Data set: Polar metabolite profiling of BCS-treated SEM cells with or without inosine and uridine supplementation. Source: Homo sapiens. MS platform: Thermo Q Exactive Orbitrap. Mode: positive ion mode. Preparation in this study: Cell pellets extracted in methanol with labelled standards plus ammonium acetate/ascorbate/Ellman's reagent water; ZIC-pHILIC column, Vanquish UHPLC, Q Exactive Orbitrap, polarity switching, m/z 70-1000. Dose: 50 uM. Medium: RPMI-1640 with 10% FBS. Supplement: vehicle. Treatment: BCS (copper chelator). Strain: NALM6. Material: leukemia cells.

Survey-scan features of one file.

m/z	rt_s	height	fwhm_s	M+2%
150.055	201	1.6e5	21	-
211.118	201	1.5e5	17	-
754.569	201	1.4e5	31	-
461.206	201	1.3e5	10	-
196.126	201	1.1e5	7	-
71.939	203	3.7e5	40	-
446.004	203	3.6e5	26	-
344.117	203	3.4e5	25	-
521.337	203	1.5e5	11	-
241.028	203	1.4e5	10	-
158.118	203	1.4e5	9	-
133.086	203	1.4e5	11	-
245.095	204	2.5e5	41	-
180.175	204	1.8e5	21	-
628.537	204	1.6e5	21	-
290.086	204	1.3e5	8	-
498.311	204	1.2e5	9	-
253.128	204	1.2e5	9	-
332.330	205	4.5e5	33	-
168.065	205	3.4e5	23	-
98.071	205	2.0e5	11	-
517.305	205	1.5e5	10	-
852.043	205	1.5e5	25	-
336.108	205	1.4e5	15	-
95.060	206	2.6e5	15	-
527.662	206	2.1e5	17	-
216.196	206	1.9e5	21	-
276.144	206	1.8e5	79	-
215.139	206	1.5e5	7	-
764.601	206	1.1e5	23	-
231.097	207	1.8e5	24	-
742.487	207	1.5e5	10	-
230.248	207	1.5e5	20	-
100.039	207	1.4e5	16	-
166.098	207	1.3e5	9	-
235.007	208	4.5e5	13	-
171.076	208	2.4e5	20	-
708.487	208	1.6e5	38	-
141.066	208	1.4e5	31	-
90.547	208	1.3e5	31	-
186.076	209	5.0e5	25	-
131.034	209	4.7e5	15	-
101.071	209	3.2e5	28	-
90.108	209	2.1e5	22	-
445.721	209	1.9e5	10	-
164.055	209	1.4e5	17	-
815.697	209	1.4e5	11	-
717.560	209	1.0e5	14	-
218.139	211	3.8e5	20	-
172.141	211	1.6e5	53	-
284.331	211	1.2e5	29	-
152.034	211	1.1e5	26	-
84.044	211	1.0e5	16	-
843.945	212	2.8e5	45	-
184.097	212	1.8e5	52	-
833.587	212	1.1e5	14	-
648.628	212	1.1e5	51	-
124.039	212	1.1e5	8	-
491.983	213	5.8e5	142	-
336.023	213	2.2e5	36	-
214.071	213	1.5e5	25	-
838.558	213	1.2e5	16	-
665.464	213	1.1e5	54	-
294.115	213	1.1e5	6	-
230.066	214	3.4e5	16	-
90.108	214	2.1e5	8	-
869.942	214	1.8e5	48	-
570.458	214	1.6e5	41	-
518.316	214	1.5e5	17	-
215.103	215	1.2e5	10	-
311.269	215	1.2e5	14	-
216.159	215	1.1e5	10	-
380.337	215	1.0e5	7	-
294.154	216	3.6e5	90	-
181.090	216	3.3e5	23	-
127.087	216	2.9e5	22	-
232.081	216	2.6e5	28	-
537.192	216	1.4e5	38	-
395.994	216	1.4e5	17	-
102.091	216	1.2e5	35	-
202.217	216	1.2e5	23	-
304.299	217	6.7e5	24	-
241.154	217	5.2e5	24	-
844.435	217	3.3e5	162	-
288.082	217	1.7e5	20	-
276.071	217	1.1e5	6	-
781.591	217	8.6e4	9	-
172.060	219	6.0e5	18	-
155.045	219	2.2e5	26	-
271.092	219	1.7e5	32	-
328.110	219	1.3e5	9	-
215.139	219	1.1e5	9	-
350.326	219	1.1e5	26	-
174.076	220	1.5e5	33	-
128.107	220	1.2e5	12	-
175.148	220	1.2e5	14	-
368.264	220	1.1e5	14	-
370.279	220	1.0e5	10	-
277.200	220	1.0e5	9	-
229.154	221	2.6e5	22	-
